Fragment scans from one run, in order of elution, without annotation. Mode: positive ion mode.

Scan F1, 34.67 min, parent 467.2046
- 355.0735 = 5
- 311.0883 = 12
- 265.1613 = 4
- 244.9463 = 5
- 243.2177 = 5
- 242.9516 = 20
- 235.1380 = 4
- 211.0932 = 4
- 199.9682 = 13
- 198.9637 = 100
- 171.1302 = 5
- 171.0824 = 5
- 147.0757 = 4
- 143.0816 = 3
- 133.0996 = 4
- 131.0868 = 5
- 121.0994 = 9
- 116.9877 = 3
- 109.0965 = 4
- 109.0653 = 5
- 107.0798 = 5
- 105.0708 = 3

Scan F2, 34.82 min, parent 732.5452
- 500.3656 = 3
- 496.3305 = 3
- 383.1184 = 3
- 325.1207 = 5
- 189.1262 = 4
- 187.1071 = 2
- 186.0734 = 5
- 185.0769 = 10
- 184.0722 = 89
- 183.0991 = 6
- 181.1067 = 3
- 175.1302 = 8
- 173.1134 = 2
- 157.1192 = 3
- 125.0045 = 6
- 118.0924 = 12
- 117.0909 = 100
- 116.0789 = 3
- 115.0751 = 15
- 111.0762 = 3
- 101.0952 = 5
- 101.0581 = 4

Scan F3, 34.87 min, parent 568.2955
- 344.1951 = 5
- 325.1262 = 6
- 307.1279 = 5
- 295.2106 = 5
- 283.2593 = 12
- 250.1259 = 5
- 215.1320 = 9
- 213.1028 = 7
- 209.1209 = 9
- 201.1620 = 5
- 199.1444 = 6
- 191.0449 = 5
- 184.1020 = 7
- 184.0716 = 12
- 159.1041 = 5
- 149.1316 = 5
- 143.0687 = 6
- 121.0996 = 8
- 119.0856 = 6
- 107.0846 = 10
- 101.0579 = 27
- 100.0473 = 100

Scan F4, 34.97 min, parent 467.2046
- 311.0867 = 14
- 242.9555 = 16
- 224.9436 = 4
- 200.9639 = 7
- 199.9641 = 4
- 198.9642 = 100
- 198.1154 = 4
- 197.1301 = 4
- 195.1110 = 3
- 187.1487 = 4
- 185.1303 = 6
- 175.0723 = 3
- 173.1208 = 4
- 170.1339 = 5
- 161.1244 = 5
- 157.0944 = 4
- 141.0621 = 4
- 133.0983 = 8
- 126.9379 = 6
- 119.0783 = 5
- 113.0574 = 5
- 107.0864 = 7

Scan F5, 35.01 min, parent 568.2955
- 353.2200 = 6
- 337.1499 = 4
- 311.2902 = 3
- 305.1607 = 4
- 299.0656 = 4
- 287.1472 = 5
- 273.2143 = 3
- 237.1240 = 3
- 215.1301 = 3
- 203.0986 = 3
- 177.0879 = 3
- 175.0571 = 3
- 167.1008 = 3
- 159.1094 = 5
- 131.0848 = 3
- 124.1164 = 3
- 113.0584 = 6
- 107.0877 = 3
- 106.0748 = 3
- 101.0569 = 17
- 100.0472 = 100
- 100.0135 = 3

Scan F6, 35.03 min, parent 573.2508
- 573.2504 = 100
- 503.2272 = 1
- 502.2368 = 3
- 501.2260 = 11
- 485.1978 = 1
- 345.1527 = 1
- 344.1389 = 6
- 343.1352 = 33
- 325.1248 = 3
- 284.2685 = 2
- 283.2576 = 2
- 271.1118 = 5
- 267.1391 = 1
- 253.1072 = 2
- 231.1372 = 1
- 223.1067 = 1
- 217.1741 = 1
- 154.9627 = 1
- 149.0234 = 1
- 145.0989 = 1
- 129.0459 = 1
- 101.0547 = 2

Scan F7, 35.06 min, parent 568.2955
- 408.1730 = 2
- 361.1840 = 2
- 343.1407 = 2
- 312.3013 = 3
- 311.2934 = 2
- 287.1441 = 3
- 261.1208 = 3
- 239.1519 = 4
- 233.1356 = 2
- 227.1452 = 3
- 225.0825 = 3
- 184.0694 = 2
- 178.0748 = 3
- 170.1094 = 3
- 149.0943 = 2
- 147.1070 = 2
- 145.1033 = 4
- 143.0707 = 10
- 133.0988 = 2
- 127.0370 = 4
- 101.0567 = 11
- 100.0470 = 100

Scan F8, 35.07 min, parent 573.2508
- 573.2498 = 100
- 502.2372 = 3
- 501.2251 = 15
- 485.1996 = 1
- 457.2008 = 1
- 344.1351 = 10
- 343.1341 = 28
- 325.1266 = 3
- 295.1674 = 2
- 284.2566 = 1
- 272.1259 = 1
- 271.1143 = 5
- 253.1089 = 1
- 239.0937 = 2
- 219.1042 = 1
- 211.1380 = 1
- 209.0891 = 1
- 174.9379 = 1
- 149.0253 = 2
- 139.0715 = 1
- 121.1003 = 2
- 101.0571 = 2

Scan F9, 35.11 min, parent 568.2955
- 357.1990 = 2
- 327.0458 = 2
- 325.1136 = 4
- 312.3006 = 3
- 287.1373 = 3
- 272.1172 = 2
- 269.2444 = 2
- 236.1497 = 2
- 223.1465 = 3
- 215.1314 = 3
- 213.1327 = 3
- 211.1455 = 2
- 193.0984 = 2
- 171.1194 = 2
- 150.0569 = 2
- 147.0851 = 2
- 145.0862 = 2
- 143.0690 = 3
- 117.0650 = 2
- 113.0564 = 4
- 101.0571 = 15
- 100.0470 = 100

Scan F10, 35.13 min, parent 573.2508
- 573.2503 = 100
- 503.2361 = 1
- 502.2283 = 3
- 501.2280 = 16
- 486.1944 = 1
- 485.1945 = 2
- 345.1320 = 1
- 344.1360 = 6
- 343.1345 = 33
- 325.1230 = 1
- 300.1806 = 1
- 289.1250 = 1
- 284.2602 = 1
- 271.1140 = 6
- 253.1173 = 1
- 225.0857 = 1
- 211.0976 = 1
- 147.1116 = 1
- 135.1095 = 1
- 119.0841 = 1
- 115.0374 = 1
- 107.0818 = 1

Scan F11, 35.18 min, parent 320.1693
- 294.1171 = 8
- 275.1138 = 15
- 259.0274 = 11
- 183.1156 = 14
- 179.1445 = 17
- 179.0836 = 15
- 165.0619 = 9
- 160.1130 = 24
- 145.0148 = 12
- 141.0184 = 26
- 137.1068 = 8
- 135.0515 = 8
- 133.0579 = 15
- 131.0905 = 19
- 128.0616 = 9
- 127.0480 = 15
- 123.0216 = 10
- 117.0246 = 18
- 115.0509 = 9
- 105.0672 = 12
- 101.0469 = 14
- 100.0471 = 100

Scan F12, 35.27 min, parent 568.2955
- 373.1842 = 2
- 325.1157 = 3
- 312.2987 = 3
- 283.2609 = 7
- 278.1886 = 2
- 255.2117 = 2
- 246.1411 = 2
- 245.1801 = 3
- 243.1629 = 3
- 239.1739 = 2
- 224.0774 = 2
- 213.1251 = 4
- 187.0732 = 2
- 181.0856 = 4
- 161.0880 = 2
- 144.0452 = 3
- 133.0979 = 4
- 119.0826 = 4
- 118.0583 = 3
- 111.1113 = 3
- 101.0513 = 12
- 100.0473 = 100

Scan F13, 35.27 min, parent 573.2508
- 573.2508 = 100
- 503.2367 = 1
- 502.2308 = 3
- 501.2298 = 12
- 485.2002 = 2
- 457.1906 = 1
- 429.2191 = 1
- 345.1508 = 1
- 344.1357 = 6
- 343.1357 = 27
- 325.1177 = 3
- 272.1219 = 2
- 271.1141 = 4
- 266.1653 = 1
- 253.1042 = 2
- 217.0842 = 1
- 197.1290 = 1
- 192.9381 = 1
- 143.0998 = 1
- 133.0941 = 1
- 123.1109 = 1
- 109.0999 = 1

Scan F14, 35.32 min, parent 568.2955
- 325.1255 = 2
- 291.1684 = 3
- 288.1511 = 2
- 283.2586 = 5
- 276.1413 = 2
- 271.1503 = 3
- 246.1293 = 3
- 235.1298 = 3
- 224.1219 = 2
- 189.1565 = 2
- 188.1152 = 2
- 161.0868 = 4
- 159.1172 = 3
- 153.0841 = 3
- 143.0670 = 6
- 133.1004 = 3
- 125.0586 = 4
- 121.0996 = 2
- 113.0565 = 2
- 107.0847 = 3
- 101.0480 = 12
- 100.0470 = 100

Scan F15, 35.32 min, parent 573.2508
- 573.2486 = 100
- 544.2376 = 1
- 503.2297 = 1
- 502.2277 = 4
- 501.2249 = 15
- 485.1981 = 1
- 345.1399 = 2
- 344.1411 = 5
- 343.1338 = 40
- 325.1280 = 4
- 289.1229 = 2
- 271.1126 = 3
- 253.1002 = 1
- 223.1127 = 1
- 217.1251 = 1
- 185.1358 = 1
- 159.1120 = 1
- 157.0931 = 1
- 141.0499 = 2
- 133.0899 = 2
- 121.0939 = 1
- 109.1004 = 1

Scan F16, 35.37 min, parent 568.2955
- 343.1859 = 2
- 325.2707 = 2
- 325.1226 = 2
- 311.3002 = 3
- 287.1469 = 3
- 285.0484 = 2
- 243.1998 = 2
- 243.1509 = 2
- 223.1168 = 2
- 213.1285 = 2
- 210.0544 = 2
- 177.1691 = 2
- 173.0960 = 3
- 171.0720 = 2
- 143.0736 = 3
- 133.0867 = 2
- 117.0576 = 5
- 109.0957 = 3
- 107.0840 = 2
- 105.0725 = 2
- 101.0511 = 3
- 100.0471 = 100

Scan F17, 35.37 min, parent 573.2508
- 573.2484 = 100
- 515.2529 = 1
- 502.2294 = 5
- 501.2263 = 14
- 485.1915 = 2
- 457.2074 = 1
- 413.1680 = 1
- 345.1433 = 2
- 344.1395 = 5
- 343.1337 = 34
- 325.1232 = 3
- 272.1136 = 1
- 271.1132 = 5
- 253.1054 = 2
- 199.1204 = 1
- 197.1280 = 1
- 197.0948 = 1
- 184.1131 = 1
- 145.1035 = 1
- 131.0863 = 1
- 113.0641 = 1
- 109.1005 = 2

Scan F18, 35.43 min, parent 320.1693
- 306.1355 = 4
- 211.0778 = 5
- 199.0809 = 6
- 195.0613 = 7
- 194.0995 = 8
- 186.0930 = 10
- 184.1239 = 7
- 176.0361 = 4
- 171.1139 = 5
- 157.0925 = 7
- 156.0798 = 13
- 143.0837 = 8
- 143.0418 = 6
- 137.0896 = 6
- 125.0572 = 17
- 122.0563 = 5
- 119.0148 = 7
- 109.0974 = 7
- 109.0616 = 10
- 103.0298 = 11
- 101.0429 = 4
- 100.0484 = 100

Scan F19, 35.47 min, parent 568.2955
- 341.1916 = 2
- 325.1346 = 3
- 295.1886 = 2
- 251.1504 = 3
- 244.1366 = 2
- 229.0886 = 2
- 213.1177 = 3
- 209.1089 = 2
- 199.1665 = 2
- 187.0723 = 2
- 184.0662 = 2
- 157.0988 = 3
- 147.1187 = 2
- 131.0841 = 2
- 123.1170 = 2
- 113.0576 = 3
- 109.1000 = 2
- 107.0859 = 2
- 105.0666 = 2
- 104.1057 = 2
- 101.0528 = 13
- 100.0470 = 100

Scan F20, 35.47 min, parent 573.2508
- 573.2487 = 100
- 502.2321 = 3
- 501.2235 = 13
- 485.1971 = 2
- 429.2049 = 1
- 345.1372 = 2
- 344.1380 = 9
- 343.1363 = 29
- 325.1223 = 3
- 289.1235 = 1
- 271.1981 = 1
- 271.1114 = 4
- 253.1064 = 4
- 251.1653 = 1
- 223.1409 = 1
- 173.1296 = 1
- 157.1036 = 1
- 137.0954 = 1
- 129.0707 = 1
- 123.0807 = 1
- 113.0612 = 1
- 109.1003 = 1

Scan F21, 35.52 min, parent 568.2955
- 329.2058 = 2
- 326.1248 = 3
- 325.1245 = 2
- 287.1471 = 2
- 279.1465 = 2
- 223.1092 = 2
- 221.1362 = 2
- 209.0770 = 2
- 199.1418 = 2
- 197.1248 = 2
- 184.0744 = 9
- 171.0615 = 3
- 161.0817 = 2
- 145.0588 = 2
- 143.0704 = 3
- 135.0703 = 2
- 131.0841 = 3
- 125.0575 = 3
- 123.0776 = 2
- 107.0883 = 3
- 101.0513 = 6
- 100.0470 = 100

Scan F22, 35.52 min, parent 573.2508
- 573.2499 = 100
- 503.2264 = 1
- 502.2312 = 3
- 501.2304 = 13
- 485.1960 = 2
- 413.1703 = 1
- 344.1361 = 4
- 343.1354 = 31
- 325.1250 = 3
- 291.1036 = 1
- 289.1265 = 1
- 281.1808 = 1
- 271.1151 = 4
- 254.1030 = 1
- 253.1055 = 2
- 224.1148 = 1
- 197.1216 = 1
- 193.0965 = 1
- 187.1056 = 1
- 171.1162 = 1
- 107.0845 = 1
- 105.0668 = 1

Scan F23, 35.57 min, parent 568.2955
- 347.2106 = 2
- 325.1222 = 6
- 293.1901 = 2
- 279.1638 = 2
- 239.1009 = 2
- 223.1110 = 2
- 222.0975 = 2
- 215.1375 = 2
- 187.0986 = 2
- 185.1234 = 2
- 184.0715 = 20
- 175.1111 = 2
- 166.0539 = 2
- 133.0901 = 2
- 125.0572 = 6
- 124.9987 = 3
- 121.0599 = 2
- 113.0588 = 2
- 110.1003 = 2
- 109.0985 = 3
- 101.0478 = 9
- 100.0470 = 100

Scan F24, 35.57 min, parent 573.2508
- 573.2493 = 100
- 503.2306 = 1
- 502.2281 = 5
- 501.2261 = 14
- 485.1951 = 2
- 344.1371 = 7
- 343.1345 = 33
- 325.1263 = 2
- 321.2453 = 1
- 309.2145 = 1
- 289.1243 = 1
- 271.1133 = 4
- 253.1058 = 1
- 239.0936 = 1
- 238.0919 = 1
- 208.1172 = 1
- 197.1292 = 1
- 159.0794 = 1
- 135.1160 = 1
- 121.0967 = 1
- 119.0858 = 1
- 109.1005 = 1

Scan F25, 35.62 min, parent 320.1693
- 305.2197 = 16
- 263.1193 = 21
- 260.1422 = 15
- 231.1250 = 17
- 202.1568 = 23
- 197.0977 = 35
- 195.0870 = 23
- 171.0650 = 13
- 147.0773 = 43
- 143.0876 = 25
- 141.0629 = 20
- 129.0711 = 24
- 127.0537 = 21
- 125.0584 = 33
- 118.9187 = 17
- 110.0967 = 30
- 110.0601 = 29
- 109.1009 = 22
- 107.0832 = 16
- 105.0686 = 25
- 101.0466 = 38
- 100.0473 = 100

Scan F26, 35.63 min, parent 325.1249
- 210.1103 = 31
- 208.0979 = 33
- 205.0981 = 34
- 195.0762 = 30
- 193.0989 = 86
- 192.0904 = 29
- 187.1142 = 39
- 183.0839 = 27
- 171.0751 = 52
- 165.0666 = 27
- 161.0586 = 48
- 160.0836 = 51
- 157.0970 = 49
- 155.0858 = 100
- 154.0694 = 26
- 152.0562 = 44
- 147.0776 = 66
- 143.0856 = 49
- 115.0526 = 27
- 109.0600 = 36
- 107.0821 = 85
- 105.0701 = 31

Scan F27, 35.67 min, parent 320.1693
- 285.1541 = 22
- 277.1530 = 22
- 222.0960 = 39
- 219.0799 = 25
- 201.0657 = 48
- 199.1782 = 44
- 192.1458 = 35
- 191.0802 = 49
- 183.0585 = 34
- 154.0733 = 36
- 146.0104 = 50
- 145.1059 = 26
- 143.0795 = 29
- 142.8258 = 35
- 139.0244 = 23
- 128.0624 = 39
- 125.0497 = 29
- 121.9552 = 45
- 105.0756 = 29
- 101.0551 = 36
- 100.9882 = 43
- 100.0453 = 100

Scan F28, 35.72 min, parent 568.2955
- 312.2966 = 4
- 311.2925 = 37
- 287.1353 = 2
- 216.1311 = 3
- 215.1266 = 30
- 213.1342 = 3
- 185.0824 = 4
- 184.0716 = 39
- 171.1117 = 2
- 171.0691 = 3
- 153.1199 = 2
- 143.0704 = 4
- 125.0942 = 3
- 124.9987 = 10
- 121.0954 = 4
- 117.0563 = 2
- 109.1000 = 3
- 107.0834 = 3
- 104.1060 = 4
- 102.0468 = 2
- 101.0488 = 9
- 100.0476 = 100

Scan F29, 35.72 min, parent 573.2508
- 573.2507 = 100
- 502.2320 = 7
- 501.2277 = 13
- 485.1928 = 2
- 429.2125 = 1
- 345.1608 = 1
- 344.1413 = 4
- 343.1345 = 33
- 326.1203 = 1
- 325.1264 = 3
- 299.2571 = 1
- 281.2210 = 2
- 272.1224 = 1
- 271.1109 = 6
- 263.1599 = 1
- 253.1021 = 3
- 199.1081 = 1
- 185.1313 = 1
- 173.1263 = 1
- 133.0997 = 1
- 107.0849 = 2
- 102.0551 = 1

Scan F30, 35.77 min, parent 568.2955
- 325.1154 = 3
- 312.2944 = 4
- 311.2909 = 31
- 269.1992 = 2
- 268.1805 = 2
- 235.1079 = 2
- 229.0836 = 3
- 215.1271 = 29
- 213.1240 = 2
- 199.1289 = 3
- 198.0952 = 3
- 184.0725 = 42
- 171.1129 = 3
- 159.1162 = 2
- 135.1203 = 3
- 124.9997 = 8
- 121.1025 = 3
- 117.0560 = 3
- 111.0416 = 2
- 104.1071 = 6
- 101.0516 = 9
- 100.0476 = 100

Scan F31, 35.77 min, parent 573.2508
- 573.2501 = 100
- 503.2346 = 1
- 502.2284 = 5
- 501.2280 = 15
- 485.2049 = 1
- 429.2069 = 1
- 413.1661 = 1
- 345.1401 = 1
- 344.1380 = 6
- 343.1349 = 38
- 326.1350 = 1
- 325.1281 = 3
- 271.1161 = 4
- 253.1039 = 1
- 251.1561 = 1
- 241.1566 = 1
- 239.0980 = 1
- 199.1107 = 1
- 191.0831 = 1
- 187.1384 = 1
- 145.1020 = 1
- 107.0814 = 1

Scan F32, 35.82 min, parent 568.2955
- 427.2350 = 2
- 357.2057 = 2
- 325.1279 = 3
- 311.2921 = 15
- 305.1824 = 2
- 287.1400 = 2
- 271.1076 = 2
- 227.2009 = 2
- 215.1236 = 19
- 211.0747 = 2
- 187.0666 = 3
- 184.0726 = 20
- 171.0997 = 2
- 143.0708 = 6
- 130.1554 = 2
- 127.0762 = 4
- 125.0009 = 7
- 109.0989 = 4
- 107.0852 = 5
- 104.1063 = 9
- 101.0547 = 7
- 100.0470 = 100

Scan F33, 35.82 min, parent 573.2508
- 573.2485 = 100
- 502.2335 = 4
- 501.2286 = 13
- 486.1898 = 1
- 485.1963 = 2
- 457.2116 = 1
- 455.3333 = 1
- 413.1736 = 1
- 344.1375 = 7
- 343.1351 = 31
- 325.1272 = 2
- 299.0618 = 1
- 289.1240 = 1
- 271.1135 = 5
- 253.1022 = 1
- 229.1212 = 1
- 213.1212 = 1
- 195.0863 = 1
- 145.1017 = 1
- 121.0996 = 1
- 115.0766 = 1
- 100.0509 = 1

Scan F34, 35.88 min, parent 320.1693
- 245.1311 = 12
- 238.1255 = 9
- 234.0949 = 13
- 210.1279 = 16
- 205.0966 = 11
- 193.0433 = 9
- 190.0790 = 11
- 189.1180 = 18
- 176.8766 = 16
- 176.1024 = 13
- 163.0771 = 11
- 161.0359 = 11
- 144.0950 = 11
- 135.0929 = 12
- 133.0972 = 13
- 125.0559 = 30
- 117.0692 = 16
- 107.0794 = 9
- 107.0165 = 18
- 101.0479 = 60
- 100.9857 = 43
- 100.0466 = 100

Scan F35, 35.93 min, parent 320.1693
- 265.0803 = 8
- 224.9946 = 10
- 221.1630 = 11
- 209.0867 = 14
- 199.0513 = 22
- 191.0311 = 25
- 189.0469 = 14
- 177.1432 = 44
- 177.0491 = 14
- 175.0229 = 11
- 169.0894 = 26
- 146.0896 = 23
- 142.9974 = 18
- 131.0782 = 12
- 125.0574 = 26
- 118.9911 = 9
- 117.0681 = 17
- 111.0865 = 35
- 111.0413 = 42
- 107.0851 = 7
- 105.0678 = 32
- 100.0476 = 100

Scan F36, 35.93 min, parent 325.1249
- 263.9739 = 21
- 236.1507 = 21
- 221.1335 = 36
- 211.1027 = 28
- 208.1228 = 33
- 185.0878 = 23
- 185.0603 = 27
- 183.0786 = 32
- 182.0706 = 30
- 163.1054 = 20
- 134.0468 = 31
- 133.0954 = 100
- 128.0580 = 41
- 121.0909 = 20
- 120.0461 = 36
- 119.0819 = 45
- 113.0957 = 20
- 111.0753 = 23
- 109.0635 = 24
- 107.0825 = 24
- 105.0753 = 25
- 103.0496 = 59

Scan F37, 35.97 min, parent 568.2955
- 311.2940 = 6
- 264.1569 = 2
- 251.1416 = 2
- 233.1312 = 3
- 227.1924 = 4
- 227.1470 = 4
- 215.1248 = 6
- 187.1436 = 3
- 184.0711 = 12
- 171.0995 = 3
- 143.0713 = 2
- 141.0642 = 3
- 133.0914 = 3
- 121.1049 = 4
- 121.0271 = 3
- 117.0518 = 2
- 111.0790 = 2
- 111.0410 = 2
- 109.1004 = 3
- 104.1054 = 3
- 101.0502 = 7
- 100.0476 = 100

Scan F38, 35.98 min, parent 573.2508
- 573.2505 = 100
- 502.2289 = 4
- 501.2288 = 12
- 485.1941 = 2
- 429.2079 = 1
- 345.1413 = 1
- 344.1395 = 5
- 343.1358 = 30
- 325.1245 = 3
- 291.1732 = 1
- 271.1126 = 3
- 270.1920 = 1
- 267.1795 = 1
- 253.1469 = 1
- 253.1044 = 2
- 210.0858 = 1
- 203.1042 = 1
- 185.0892 = 1
- 173.0959 = 1
- 133.0984 = 1
- 128.0607 = 1
- 113.0584 = 1

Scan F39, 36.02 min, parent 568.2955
- 325.1236 = 3
- 311.2930 = 5
- 269.1833 = 3
- 227.1926 = 3
- 215.1240 = 3
- 187.1151 = 2
- 185.1196 = 2
- 184.0721 = 6
- 171.0775 = 2
- 159.1126 = 3
- 145.0916 = 2
- 144.0796 = 2
- 143.0739 = 4
- 133.0854 = 2
- 125.0938 = 2
- 119.0833 = 2
- 117.0626 = 2
- 109.0612 = 2
- 107.0845 = 6
- 104.1111 = 3
- 101.0475 = 12
- 100.0471 = 100

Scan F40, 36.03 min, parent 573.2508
- 573.2496 = 100
- 502.2296 = 3
- 501.2299 = 12
- 485.2029 = 1
- 345.1348 = 2
- 344.1385 = 6
- 343.1352 = 28
- 326.1285 = 1
- 325.1212 = 3
- 271.1136 = 4
- 254.1011 = 1
- 253.1476 = 1
- 253.1044 = 2
- 237.1685 = 1
- 221.1255 = 1
- 215.1296 = 1
- 161.1274 = 1
- 147.1083 = 1
- 139.0730 = 1
- 133.0937 = 1
- 119.0857 = 1
- 111.0411 = 1

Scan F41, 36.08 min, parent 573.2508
- 573.2502 = 100
- 503.2399 = 1
- 502.2268 = 5
- 501.2276 = 16
- 486.1985 = 1
- 485.2004 = 2
- 429.2050 = 1
- 413.1798 = 1
- 345.1385 = 1
- 344.1368 = 6
- 343.1349 = 28
- 325.1222 = 2
- 311.2851 = 1
- 289.1270 = 1
- 271.1113 = 5
- 253.1051 = 2
- 239.0915 = 1
- 183.1158 = 1
- 179.0788 = 1
- 159.1154 = 1
- 133.0977 = 1
- 100.0444 = 1

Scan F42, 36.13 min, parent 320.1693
- 253.0980 = 5
- 227.1255 = 8
- 221.0665 = 5
- 218.0733 = 6
- 202.9799 = 14
- 192.0929 = 5
- 176.1317 = 13
- 171.0625 = 8
- 156.0976 = 6
- 153.0494 = 8
- 145.0122 = 6
- 133.0935 = 8
- 133.0619 = 6
- 125.0573 = 30
- 119.0817 = 9
- 110.1019 = 8
- 109.0950 = 7
- 107.0855 = 12
- 107.0548 = 12
- 101.0538 = 9
- 100.9953 = 6
- 100.0475 = 100

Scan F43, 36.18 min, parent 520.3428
- 311.2878 = 1
- 309.2780 = 4
- 298.3444 = 3
- 270.3109 = 2
- 203.0819 = 1
- 185.0735 = 11
- 184.0721 = 100
- 166.0631 = 2
- 163.1420 = 1
- 135.1180 = 1
- 133.1018 = 2
- 124.9990 = 29
- 121.1017 = 1
- 117.0906 = 3
- 109.1000 = 3
- 107.0851 = 2
- 104.1062 = 3

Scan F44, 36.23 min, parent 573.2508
- 573.2476 = 100
- 503.2281 = 1
- 502.2308 = 3
- 501.2289 = 12
- 485.1964 = 1
- 413.1663 = 1
- 345.1392 = 2
- 344.1379 = 6
- 343.1341 = 31
- 325.1243 = 2
- 289.1174 = 1
- 271.1131 = 4
- 253.1032 = 2
- 213.1292 = 2
- 197.1243 = 1
- 191.0793 = 1
- 143.0826 = 1
- 133.0602 = 1
- 125.0938 = 1
- 123.1137 = 1
- 111.0439 = 1
- 109.0998 = 1

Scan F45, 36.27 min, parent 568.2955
- 325.1270 = 2
- 311.2875 = 5
- 293.1797 = 2
- 238.1259 = 3
- 215.1238 = 3
- 191.1765 = 2
- 187.1062 = 3
- 185.1123 = 2
- 184.0719 = 6
- 173.1266 = 2
- 143.0738 = 4
- 133.0963 = 2
- 131.0844 = 2
- 125.0962 = 2
- 125.0617 = 2
- 121.0968 = 3
- 120.9687 = 3
- 115.0714 = 3
- 109.1003 = 3
- 105.0652 = 2
- 101.0503 = 15
- 100.0470 = 100

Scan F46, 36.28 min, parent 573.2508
- 573.2490 = 100
- 502.2345 = 4
- 501.2268 = 14
- 485.1932 = 1
- 457.2015 = 1
- 413.1726 = 1
- 345.1370 = 1
- 344.1393 = 6
- 343.1341 = 30
- 325.1246 = 2
- 289.1199 = 1
- 271.1140 = 6
- 253.1002 = 2
- 252.1849 = 1
- 239.0942 = 1
- 223.1124 = 1
- 213.1316 = 1
- 173.0676 = 1
- 159.1136 = 1
- 123.1146 = 1
- 107.0845 = 2
- 100.0484 = 1

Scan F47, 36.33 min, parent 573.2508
- 573.2479 = 100
- 503.2357 = 1
- 502.2306 = 7
- 501.2258 = 16
- 485.1976 = 2
- 457.1958 = 1
- 413.1704 = 1
- 345.1369 = 2
- 344.1353 = 7
- 343.1354 = 31
- 325.1233 = 3
- 281.1853 = 1
- 271.1120 = 3
- 253.1005 = 2
- 229.1495 = 1
- 199.1241 = 1
- 187.1071 = 1
- 185.0887 = 1
- 119.0806 = 1
- 103.0530 = 1
- 101.0574 = 1
- 100.0458 = 1

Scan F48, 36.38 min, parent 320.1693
- 267.1043 = 11
- 229.0905 = 15
- 206.1051 = 15
- 189.1182 = 13
- 181.0612 = 9
- 177.0946 = 22
- 165.0175 = 17
- 147.0437 = 16
- 146.0876 = 10
- 145.1037 = 15
- 139.0407 = 23
- 135.1016 = 19
- 130.0713 = 15
- 129.0315 = 17
- 122.1044 = 10
- 117.0694 = 25
- 112.0665 = 10
- 111.0788 = 16
- 107.0872 = 15
- 105.0738 = 25
- 101.0546 = 48
- 100.0444 = 100

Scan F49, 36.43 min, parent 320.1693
- 272.1013 = 8
- 265.1215 = 5
- 261.1357 = 7
- 239.0741 = 6
- 193.0251 = 5
- 171.0775 = 13
- 159.1227 = 5
- 149.0648 = 13
- 147.1190 = 6
- 147.0754 = 12
- 125.0572 = 16
- 118.0750 = 7
- 118.0363 = 9
- 111.0785 = 5
- 109.0826 = 9
- 107.9649 = 18
- 107.0819 = 10
- 106.0749 = 5
- 105.0675 = 10
- 102.0477 = 6
- 101.0528 = 12
- 100.0461 = 100

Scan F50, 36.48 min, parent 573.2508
- 573.2498 = 100
- 502.2326 = 4
- 501.2285 = 13
- 485.1974 = 3
- 457.1991 = 1
- 414.1728 = 1
- 413.1758 = 1
- 345.1420 = 2
- 344.1388 = 6
- 343.1344 = 36
- 325.1239 = 3
- 272.1149 = 1
- 271.1143 = 5
- 253.1046 = 1
- 230.1872 = 1
- 211.1454 = 1
- 139.1111 = 1
- 123.1166 = 1
- 110.0326 = 1
- 109.1008 = 2
- 102.0595 = 1
- 100.0476 = 1

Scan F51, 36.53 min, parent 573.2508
- 573.2483 = 100
- 503.2256 = 1
- 502.2279 = 5
- 501.2289 = 11
- 486.1947 = 1
- 485.1957 = 2
- 457.1978 = 1
- 429.2002 = 1
- 344.1373 = 5
- 343.1341 = 31
- 326.1252 = 1
- 325.1256 = 2
- 289.1233 = 1
- 271.1143 = 5
- 253.1060 = 2
- 197.1332 = 1
- 191.1377 = 1
- 189.1225 = 1
- 171.1187 = 1
- 115.0764 = 1
- 109.1018 = 1
- 100.0464 = 1

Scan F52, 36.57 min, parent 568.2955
- 337.1840 = 2
- 325.1208 = 3
- 311.2918 = 4
- 287.1416 = 4
- 261.1402 = 2
- 225.1529 = 2
- 215.1247 = 2
- 204.1059 = 2
- 191.0430 = 2
- 184.0760 = 5
- 180.0634 = 2
- 175.0761 = 3
- 163.1059 = 2
- 143.0771 = 2
- 133.0792 = 2
- 124.9991 = 4
- 111.1154 = 2
- 111.0803 = 2
- 109.0981 = 3
- 101.0523 = 11
- 100.1261 = 2
- 100.0464 = 100

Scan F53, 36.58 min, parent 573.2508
- 573.2493 = 100
- 503.2360 = 1
- 502.2254 = 4
- 501.2288 = 13
- 499.3894 = 1
- 485.1900 = 1
- 344.1391 = 5
- 343.1337 = 32
- 325.1221 = 2
- 272.1160 = 1
- 271.1138 = 3
- 253.0996 = 2
- 223.1426 = 1
- 189.0847 = 1
- 151.0350 = 1
- 133.0978 = 1
- 131.0873 = 1
- 123.0776 = 1
- 111.0769 = 1
- 107.0840 = 1
- 105.0656 = 1
- 100.0447 = 1

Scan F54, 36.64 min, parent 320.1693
- 288.0879 = 7
- 262.0939 = 4
- 234.1838 = 9
- 216.1151 = 5
- 210.9196 = 18
- 208.1143 = 31
- 196.1165 = 23
- 175.1522 = 5
- 171.0723 = 13
- 167.0781 = 7
- 162.0966 = 6
- 160.0130 = 14
- 155.0754 = 8
- 144.0853 = 33
- 140.9153 = 8
- 131.0782 = 10
- 125.0588 = 30
- 122.1002 = 16
- 121.1049 = 10
- 103.0525 = 7
- 100.1088 = 5
- 100.0455 = 100

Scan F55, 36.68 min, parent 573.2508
- 573.2485 = 100
- 502.2284 = 3
- 501.2279 = 16
- 485.1916 = 1
- 457.1992 = 1
- 429.2129 = 1
- 345.1439 = 2
- 344.1386 = 6
- 343.1346 = 32
- 325.1214 = 2
- 279.2036 = 1
- 272.1261 = 1
- 271.1141 = 5
- 254.1028 = 1
- 253.1037 = 2
- 241.1548 = 1
- 227.1722 = 1
- 183.1135 = 1
- 119.0829 = 1
- 111.1141 = 1
- 107.0855 = 1
- 100.0452 = 1

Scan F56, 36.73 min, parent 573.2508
- 573.2485 = 100
- 503.2360 = 1
- 502.2329 = 4
- 501.2294 = 12
- 485.1962 = 1
- 457.1972 = 1
- 429.2116 = 1
- 345.1444 = 1
- 344.1375 = 5
- 343.1328 = 29
- 325.1226 = 4
- 289.1195 = 1
- 271.1133 = 5
- 253.1055 = 1
- 228.1767 = 1
- 215.1278 = 1
- 209.1305 = 1
- 197.0890 = 1
- 173.1307 = 1
- 125.0967 = 1
- 109.0978 = 1
- 100.0465 = 1

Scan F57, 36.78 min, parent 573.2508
- 573.2486 = 100
- 517.1964 = 1
- 502.2270 = 4
- 501.2286 = 12
- 485.2045 = 3
- 481.3347 = 1
- 413.1731 = 1
- 345.1391 = 1
- 344.1373 = 7
- 343.1328 = 30
- 325.1255 = 2
- 272.1140 = 1
- 271.1108 = 4
- 253.1027 = 2
- 237.1534 = 1
- 225.1586 = 1
- 183.0571 = 1
- 159.1098 = 1
- 123.1195 = 1
- 115.0742 = 1
- 107.0822 = 1
- 101.0612 = 1

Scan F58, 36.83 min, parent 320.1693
- 237.1174 = 29
- 220.0737 = 13
- 204.0908 = 14
- 199.1074 = 26
- 192.0272 = 12
- 191.0821 = 18
- 189.1203 = 12
- 178.0792 = 11
- 152.9569 = 18
- 149.0477 = 28
- 143.0718 = 9
- 134.1007 = 12
- 129.0613 = 16
- 127.0414 = 9
- 125.0559 = 15
- 118.0636 = 21
- 117.0516 = 15
- 111.9833 = 17
- 110.9756 = 40
- 105.0651 = 14
- 101.9876 = 10
- 100.0468 = 100

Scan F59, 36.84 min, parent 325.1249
- 250.9801 = 43
- 227.0754 = 26
- 207.0689 = 53
- 188.8996 = 54
- 184.0013 = 23
- 180.0956 = 54
- 175.0952 = 100
- 173.0991 = 35
- 173.0016 = 25
- 172.1118 = 31
- 167.0074 = 24
- 159.1183 = 63
- 141.0659 = 33
- 137.1310 = 34
- 123.1152 = 47
- 121.0583 = 51
- 121.0257 = 68
- 120.0366 = 26
- 115.8725 = 27
- 110.1049 = 75
- 109.1011 = 47
- 109.0413 = 41

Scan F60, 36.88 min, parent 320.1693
- 314.7484 = 9
- 270.1292 = 8
- 264.1203 = 12
- 227.0889 = 12
- 205.0932 = 7
- 196.1765 = 6
- 178.0781 = 9
- 172.1163 = 12
- 158.8522 = 7
- 158.1040 = 7
- 143.0820 = 11
- 138.1235 = 8
- 132.0874 = 9
- 131.0853 = 7
- 128.0650 = 14
- 126.9351 = 15
- 123.0094 = 7
- 110.9702 = 18
- 109.0264 = 7
- 107.0872 = 14
- 105.0649 = 17
- 100.0447 = 100

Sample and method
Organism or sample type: Homo sapiens
MS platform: 6530 QTOF
Run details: time: 0 h
Title: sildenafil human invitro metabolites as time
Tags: sildenafil, metabolism
Repository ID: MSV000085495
